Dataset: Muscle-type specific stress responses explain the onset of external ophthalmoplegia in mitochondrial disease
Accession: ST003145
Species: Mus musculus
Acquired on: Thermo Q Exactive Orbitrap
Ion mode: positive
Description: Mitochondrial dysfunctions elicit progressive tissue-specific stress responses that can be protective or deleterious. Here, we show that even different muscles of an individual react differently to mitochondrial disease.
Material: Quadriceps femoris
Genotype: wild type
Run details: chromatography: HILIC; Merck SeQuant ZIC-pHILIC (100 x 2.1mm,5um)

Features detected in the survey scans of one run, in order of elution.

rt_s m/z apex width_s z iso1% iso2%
652 222.112 5.9e5 33 - - -
652 302.064 5.1e5 10 - - -
652 326.116 4.0e5 20 - - -
652 176.090 2.6e5 10 - - -
652 56.050 2.4e5 68 - - -
652 133.050 1.9e5 8 - - -
652 400.075 1.8e5 7 - - -
652 226.038 1.4e5 8 - - -
652 196.080 1.4e5 20 - - -
653 171.113 2.6e6 36 - - -
653 231.026 1.6e6 8 1 6 -
653 195.005 9.2e5 8 - - -
653 116.011 8.5e5 9 - - -
653 98.984 8.1e5 10 - - -
653 248.053 6.3e5 12 - - -
653 123.040 5.0e5 21 - - -
653 97.028 4.8e5 6 - - -
653 159.083 4.4e5 8 - - -
653 376.145 4.2e5 13 - - -
653 268.982 3.1e5 10 - - -
653 176.165 2.8e5 12 - - -
653 136.062 2.5e5 24 - - -
653 492.192 2.1e5 13 - - -
653 518.219 1.8e5 10 - - -
653 140.011 1.8e5 12 - - -
653 200.067 1.4e5 19 - - -
654 276.119 1.9e6 12 1 12 -
654 284.053 6.7e5 12 - - -
654 608.089 6.0e5 10 - - -
654 282.118 2.8e5 11 - - -
654 573.142 2.5e5 9 - - -
654 441.100 2.3e5 8 - - -
654 198.185 1.5e5 26 - - -
654 515.137 1.4e5 10 - - -
654 500.138 1.4e5 6 - - -
655 270.101 1.9e6 12 - - -
655 342.070 1.2e6 9 1 10 -
655 190.107 7.6e5 40 1 14 -
655 106.050 5.6e5 9 - - -
655 339.070 5.6e5 8 - - -
655 315.059 5.2e5 9 - - -
655 85.028 3.2e5 9 - - -
655 204.087 3.1e5 26 - - -
655 443.134 2.6e5 12 - - -
655 130.061 2.5e5 9 - - -
655 362.999 2.5e5 10 - - -
655 343.143 2.0e5 13 - - -
655 206.000 1.4e5 9 - - -
656 212.043 4.8e5 9 - - -
656 667.159 2.6e5 12 - - -
656 625.115 2.2e5 8 - - -
656 274.092 1.5e5 11 - - -
656 227.066 1.4e5 8 - - -
657 332.156 1.8e6 9 1 14 -
657 205.082 8.1e5 14 - - -
657 615.154 3.6e5 9 1 34 -
657 324.059 3.2e5 11 - - -
657 101.035 2.3e5 7 - - -
657 119.058 1.5e5 8 - - -
657 329.149 1.4e5 6 - - -
657 510.159 1.3e5 9 - - -
659 194.085 2.2e6 33 - - -
659 342.139 1.5e6 16 - - -
659 388.181 1.3e6 13 1 20 -
659 187.071 5.2e5 8 - - -
659 365.105 5.1e5 19 - - -
659 145.050 4.6e5 19 - - -
659 702.266 3.2e5 12 - - -
659 298.097 2.5e5 19 - - -
659 156.072 2.4e5 6 - - -
659 250.093 2.4e5 8 - - -
659 212.087 2.4e5 9 - - -
659 156.070 2.4e5 12 - - -
659 324.129 2.3e5 18 - - -
659 127.039 2.0e5 13 - - -
659 84.044 2.0e5 23 - - -
659 193.134 1.5e5 15 - - -
659 291.130 1.4e5 23 - - -
660 59.061 1.5e6 20 - - -
660 82.053 1.1e6 14 - - -
660 163.060 6.9e5 16 - - -
660 191.066 4.9e5 8 - - -
660 162.076 4.2e5 11 - - -
660 156.084 3.0e5 5 - - -
660 144.982 3.0e5 27 - - -
660 214.099 2.7e5 28 - - -
660 257.153 2.5e5 16 - - -
660 446.187 2.2e5 11 - - -
660 260.053 2.1e5 7 - - -
660 191.098 2.0e5 9 - - -
660 114.091 2.0e5 31 - - -
660 139.018 1.8e5 26 - - -
660 146.081 1.5e5 33 - - -
660 246.080 1.4e5 16 - - -
661 148.097 9.9e5 9 1 9 -
661 177.087 4.8e5 7 - - -
661 212.105 2.0e5 9 - - -
661 255.065 1.4e5 7 - - -
661 322.124 1.3e5 9 - - -
662 262.103 1.1e6 9 1 10 -
662 313.151 8.9e5 9 1 11 11
662 212.085 2.7e5 14 - - -
662 232.129 1.9e5 11 - - -
662 284.197 1.8e5 21 - - -
663 58.065 2.0e5 15 - - -
664 387.010 1.8e6 19 1 13 -
664 691.170 1.3e6 7 1 31 8
664 230.042 5.4e5 29 - - -
666 347.229 9.1e5 12 - - -
666 235.092 7.3e5 9 - - -
666 371.037 5.3e5 20 - - -
666 275.171 1.8e5 8 - - -
666 303.177 1.6e5 8 - - -
667 137.040 9.6e5 12 - - -
667 452.118 3.7e5 20 - - -
667 429.040 2.6e5 17 - - -
667 427.031 2.3e5 21 - - -
667 302.081 1.4e5 8 - - -
668 77.454 2.5e6 5 - - -
668 137.050 1.7e6 13 - - -
668 137.049 1.1e6 7 - - -
668 98.984 5.9e5 7 - - -
668 137.053 5.8e5 9 - - -
668 150.091 2.3e5 15 - - -
668 735.056 2.0e5 14 - - -
668 474.069 1.8e5 19 - - -
668 279.159 1.4e5 41 - - -
669 366.080 6.2e5 15 - - -
669 77.566 5.0e5 10 - - -
669 578.090 2.5e5 15 - - -
669 137.038 2.4e5 19 - - -
669 372.187 1.8e5 19 - - -
670 233.067 2.1e6 15 1 11 -
670 352.062 6.6e5 13 - - -
670 87.262 5.5e5 15 - - -
670 412.050 2.5e5 19 - - -
670 656.137 1.5e5 10 - - -
671 138.043 2.1e6 14 - - -
671 428.037 2.0e6 23 - - -
671 82.053 1.4e6 16 - - -
671 119.035 8.1e5 12 - - -
671 115.039 7.2e5 12 - - -
671 560.142 3.6e5 16 - - -
671 102.128 3.3e5 7 - - -
671 114.055 2.4e5 15 - - -
671 90.091 2.4e5 12 - - -
671 178.072 2.1e5 16 - - -
671 210.170 1.3e5 12 - - -
673 77.453 7.2e5 13 - - -
673 349.232 4.1e5 12 - - -
673 306.264 1.4e5 20 - - -
673 64.340 1.3e5 9 - - -
674 231.026 2.7e6 17 1 9 -
674 349.072 1.6e6 13 - - -
674 137.051 8.5e5 10 - - -
674 241.049 5.6e5 10 - - -
674 233.113 4.7e5 10 - - -
674 504.124 4.0e5 19 - - -
674 776.083 2.9e5 15 - - -
674 137.002 2.0e5 17 - - -
674 349.751 1.8e5 12 - - -
674 134.081 1.5e5 16 - - -
675 349.077 2.1e6 14 1 11 -
675 490.073 1.7e6 9 - - -
675 394.112 1.0e6 21 - - -
675 97.027 5.9e5 16 - - -
675 320.091 5.4e5 20 - - -
675 384.150 2.7e5 10 - - -
675 331.044 1.8e5 16 - - -
675 309.227 1.6e5 18 - - -
675 462.113 1.6e5 14 - - -
676 137.041 1.1e6 7 - - -
676 196.170 1.6e5 10 - - -
676 326.253 1.4e5 9 - - -
677 142.026 2.1e6 10 - - -
677 59.061 1.6e6 14 - - -
677 61.040 1.2e6 6 - - -
677 261.120 2.4e5 12 - - -
677 325.160 1.6e5 6 - - -
677 106.050 1.6e5 10 - - -
677 302.081 1.4e5 10 - - -
678 262.151 2.9e5 8 - - -
678 221.077 2.2e5 10 - - -
678 672.106 1.7e5 8 - - -
679 130.050 4.8e5 15 - - -
679 126.022 4.0e5 29 - - -
679 304.161 3.4e5 9 - - -
679 143.118 3.0e5 14 - - -
679 254.042 2.7e5 9 - - -
679 243.109 2.7e5 8 - - -
679 146.027 2.6e5 26 - - -
679 180.087 2.6e5 14 - - -
679 195.088 2.4e5 8 - - -
679 157.074 2.4e5 11 - - -
679 112.050 2.2e5 8 - - -
679 289.162 2.2e5 9 - - -
679 247.048 2.2e5 13 - - -
679 228.117 2.2e5 8 - - -
679 284.197 2.0e5 6 - - -
679 164.067 2.0e5 9 - - -
679 139.018 1.9e5 6 - - -
679 215.094 1.7e5 9 - - -
679 58.021 1.6e5 9 - - -
679 158.081 1.6e5 13 - - -
679 100.112 1.4e5 8 - - -
681 248.053 1.7e6 15 1 6 -
681 219.098 9.3e5 8 1 8 -
681 212.085 2.5e5 11 - - -
681 217.082 2.1e5 39 - - -
681 290.146 2.0e5 8 - - -
681 175.083 1.8e5 6 - - -
681 58.065 1.7e5 6 - - -
681 235.093 1.6e5 14 - - -
682 213.016 2.5e6 8 1 5 -
682 192.032 1.6e6 15 - - -
682 205.082 4.4e5 7 - - -
682 276.084 2.1e5 7 - - -
682 348.071 1.9e5 19 - - -
682 194.048 1.9e5 6 - - -
683 447.031 2.4e6 9 1 12 -
683 335.074 9.7e5 9 1 16 -
683 58.021 3.3e5 6 - - -
683 190.071 1.7e5 16 - - -
683 422.036 1.4e5 6 - - -
684 389.132 3.4e5 9 - - -
684 545.008 2.9e5 9 - - -
685 116.011 1.3e6 5 - - -
685 325.113 7.0e5 19 1 14 -
685 505.176 5.7e5 18 1 19 -
685 276.155 5.2e5 13 1 16 -
685 262.140 1.8e5 19 - - -
685 300.984 1.7e5 45 - - -
687 487.166 4.8e5 17 1 18 -
687 219.134 3.3e5 11 - - -
687 357.934 1.8e5 33 - - -
687 701.130 1.7e5 14 - - -
687 132.073 1.5e5 6 - - -
688 263.053 2.5e5 11 - - -
688 511.107 2.4e5 9 - - -
688 145.049 1.4e5 15 - - -
688 163.060 1.4e5 19 - - -
690 409.941 1.1e6 20 - - -
690 507.919 9.2e5 18 - - -
690 414.884 2.7e5 19 1 12 14
691 83.060 2.7e6 11 - - -
691 116.011 1.8e6 7 - - -
691 603.153 1.7e6 15 1 20 6
691 196.961 1.4e6 24 - - -
691 311.965 1.1e6 21 - - -
691 447.068 1.1e6 9 1 12 3
691 61.040 9.2e5 14 - - -
691 392.915 8.4e5 20 - - -
691 213.988 8.2e5 21 - - -
691 98.984 8.0e5 11 - - -
691 294.938 5.7e5 23 - - -
691 605.896 4.1e5 17 - - -
691 58.022 3.9e5 12 - - -
691 490.892 3.6e5 21 - - -
691 116.107 3.3e5 27 - - -
691 342.140 2.5e5 18 1 16 -
691 140.011 2.3e5 19 - - -
691 588.869 1.6e5 19 - - -
691 703.872 1.5e5 17 - - -
691 504.192 1.4e5 17 - - -
692 439.123 2.7e5 9 1 21 -
694 336.894 2.1e5 32 - - -
696 191.066 9.0e5 7 1 7 -
696 256.928 2.4e5 32 - - -
697 171.005 7.8e5 10 - - -
697 243.027 2.6e5 10 - - -
697 219.005 2.3e5 11 - - -
697 358.172 1.9e5 12 - - -
697 188.032 1.7e5 8 - - -
697 190.119 1.6e5 11 - - -
697 278.064 1.6e5 20 - - -
697 329.157 1.4e5 11 - - -
698 261.037 4.2e5 11 1 9 -
698 273.037 1.6e5 11 - - -
700 83.060 2.7e6 10 - - -
700 90.055 1.2e6 6 - - -
702 400.145 2.4e5 11 1 19 -
703 427.095 1.9e5 12 1 15 -
704 281.600 3.6e5 11 2 23 -
704 198.097 2.1e5 10 - - -
704 218.125 1.8e5 10 - - -
706 291.130 5.1e5 10 1 12 -
707 273.048 1.8e5 10 - - -
707 619.257 1.6e5 10 1 25 -
707 405.009 1.4e5 11 - - -
708 584.089 2.1e5 10 1 18 -
708 416.860 1.8e5 30 - - -
709 362.119 2.7e5 11 1 13 -
710 90.055 1.3e6 11 - - -
710 61.040 1.1e6 36 - - -
713 431.177 2.1e5 11 1 27 -
713 538.083 1.9e5 12 1 21 -
716 462.042 6.5e5 9 1 14 4
716 97.028 1.3e5 12 - - -
717 249.108 1.5e5 8 - - -
720 90.055 9.3e5 20 - - -
720 484.277 1.5e5 11 1 22 -
720 349.172 1.4e5 11 3 67 -
721 277.103 1.4e5 9 - - -
722 243.027 1.8e5 9 - - -
722 566.078 1.5e5 11 - - -
722 184.181 1.4e5 158 - - -
723 278.064 4.7e5 9 - - -
725 83.060 2.2e6 8 - - -
725 261.037 5.4e5 11 1 6 -
725 212.086 1.6e5 6 - - -
725 243.650 1.4e5 9 - - -
725 218.984 1.3e5 58 - - -
726 130.050 3.9e5 8 1 9 -
726 263.087 3.6e5 9 1 14 -
728 148.060 1.5e6 9 1 4 -
728 428.037 4.3e5 19 1 10 -
728 262.140 2.5e5 12 1 11 -
728 287.087 2.0e5 9 1 14 -
728 343.054 1.6e5 11 - - -
730 132.138 6.8e5 5 - - -
732 613.159 1.3e6 12 1 25 10
732 307.083 7.3e5 9 2 20 -
734 249.072 2.4e5 8 - - -
735 83.060 2.6e6 9 - - -
735 90.055 8.8e5 9 - - -
735 89.071 2.0e5 24 - - -
736 291.082 2.7e5 11 1 12 -
738 336.140 2.5e5 9 - - -
739 132.138 2.3e6 9 1 8 -
739 176.171 3.4e5 14 - - -
739 178.171 1.4e5 19 - - -
740 59.061 1.7e6 70 - - -
740 90.055 1.1e6 5 - - -
740 58.065 2.7e5 25 - - -
741 176.156 3.5e5 14 - - -
741 205.155 2.5e5 17 - - -
742 83.060 2.3e6 18 - - -
742 238.038 2.8e5 9 - - -
743 277.103 9.9e5 9 1 11 -
743 259.093 3.6e5 9 1 9 -
745 212.087 1.9e5 18 - - -
745 177.162 1.9e5 17 - - -
745 212.105 1.4e5 61 - - -
746 299.172 5.3e5 11 1 14 -
747 176.158 1.5e5 8 - - -
747 212.103 1.4e5 31 - - -
748 263.087 4.5e5 12 1 11 -
749 308.020 2.7e5 11 - - -
749 245.077 1.8e5 11 - - -
751 109.076 5.6e5 8 - - -
754 83.060 2.6e6 6 - - -
754 171.113 2.6e6 373 - - -
754 104.071 2.5e6 15 - - -
754 255.145 1.7e6 13 1 11 -
754 59.061 1.5e6 6 - - -
754 109.076 8.9e5 13 1 7 -
754 249.072 8.7e5 8 1 9 -
754 188.116 8.7e5 8 2 16 -
754 375.224 1.9e5 11 1 17 -
754 193.134 1.7e5 34 - - -
755 90.055 1.1e6 17 - - -
755 61.040 1.0e6 13 - - -
755 170.093 5.0e5 25 1 7 -
755 127.100 1.5e5 17 - - -
758 204.033 1.9e5 11 - - -
759 59.061 1.7e6 23 - - -
759 123.055 1.4e6 49 - - -
760 355.057 2.6e5 11 - - -
761 104.071 2.3e6 8 - - -
764 224.128 2.4e6 265 1 12 -
764 222.113 7.2e5 82 1 15 -
764 175.144 5.2e5 13 1 9 -
764 284.043 4.7e5 7 1 9 -
764 211.119 3.1e5 17 - - -
764 176.962 2.9e5 19 - - -
764 300.645 2.2e5 10 - - -
764 291.640 2.0e5 5 2 20 -
764 212.085 1.9e5 55 - - -
764 212.106 1.8e5 44 - - -
765 61.040 1.2e6 14 - - -
765 144.982 2.2e5 176 - - -
766 90.091 4.7e5 24 - - -
766 116.011 1.8e5 15 - - -
767 248.022 1.4e5 8 - - -
768 133.028 1.3e5 8 - - -
773 606.085 1.6e5 11 1 21 -
774 104.071 1.7e6 24 - - -
774 82.053 6.1e5 36 - - -
774 151.080 2.1e5 14 - - -
776 260.197 2.1e5 12 1 12 -
778 123.055 1.0e6 13 - - -
778 87.092 6.8e5 8 1 5 -
778 81.045 2.5e5 12 - - -
778 210.061 2.2e5 14 - - -
780 148.097 1.6e6 7 - - -
782 464.081 1.5e5 10 1 20 -
785 59.061 1.5e6 11 - - -
785 149.100 1.4e5 16 - - -
786 424.102 1.1e6 11 1 16 4
790 83.060 2.3e6 20 - - -
